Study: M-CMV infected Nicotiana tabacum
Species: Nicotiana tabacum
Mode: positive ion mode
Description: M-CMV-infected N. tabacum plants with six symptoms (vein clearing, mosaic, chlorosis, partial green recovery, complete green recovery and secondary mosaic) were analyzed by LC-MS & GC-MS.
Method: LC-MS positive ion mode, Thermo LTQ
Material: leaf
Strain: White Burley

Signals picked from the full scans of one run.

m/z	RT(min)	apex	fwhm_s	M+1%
632.4	6.28	1.3e4	5	-
538.3	6.28	1.3e4	6	-
444.2	6.28	1.3e4	4	-
854.3	6.29	3.1e4	4	-
877.9	6.29	3.0e4	18	-
141.0	6.29	2.3e4	5	-
385.4	6.29	2.3e4	2	38
851.8	6.29	2.2e4	5	-
616.3	6.29	1.8e4	6	-
816.4	6.29	1.6e4	1	-
817.5	6.29	1.4e4	4	-
762.4	6.29	1.4e4	4	-
376.2	6.29	1.3e4	5	-
468.3	6.29	1.3e4	3	38
766.3	6.29	5.8e4	4	-
601.2	6.31	1.5e4	3	-
288.1	6.31	1.3e4	31	-
203.1	6.32	4.2e4	21	-
232.0	6.32	1.8e4	5	-
286.1	6.32	1.4e4	16	-
200.9	6.34	5.4e4	16	-
94.2	6.35	3.2e4	12	-
105.0	6.36	5.2e4	4	-
297.0	6.36	1.3e4	15	-
204.1	6.36	5.4e4	38	-
295.1	6.36	3.2e4	11	-
297.9	6.36	1.3e4	5	-
303.5	6.37	2.7e4	4	-
200.1	6.38	3.7e4	29	-
220.0	6.38	1.9e4	16	-
86.2	6.38	1.6e4	10	-
165.0	6.38	3.1e4	36	-
98.9	6.38	2.3e4	20	-
219.1	6.38	1.5e4	24	-
303.5	6.41	3.5e4	1	-
212.1	6.41	2.4e4	22	-
80.2	6.41	1.4e4	13	-
194.0	6.42	2.9e4	23	-
218.1	6.42	1.6e4	26	-
294.2	6.43	1.7e4	6	-
186.1	6.44	6.1e4	25	-
209.3	6.44	3.2e4	4	-
231.2	6.45	1.4e4	4	-
115.2	6.46	3.6e4	5	-
207.1	6.46	1.5e4	31	-
213.0	6.46	2.9e4	7	-
246.0	6.46	1.6e4	10	-
214.1	6.46	1.4e4	15	-
233.1	6.49	1.5e4	23	-
287.0	6.51	3.1e4	38	-
202.0	6.52	3.8e4	35	-
309.0	6.52	1.3e4	25	-
105.0	6.53	2.2e4	5	-
305.1	6.56	2.3e4	34	-
82.8	6.59	3.0e4	28	-
303.4	6.67	2.2e4	13	-
209.9	6.73	5.7e4	34	-
303.5	6.88	2.0e4	6	-
303.6	6.97	1.7e4	3	-
286.3	7.34	1.8e4	9	-
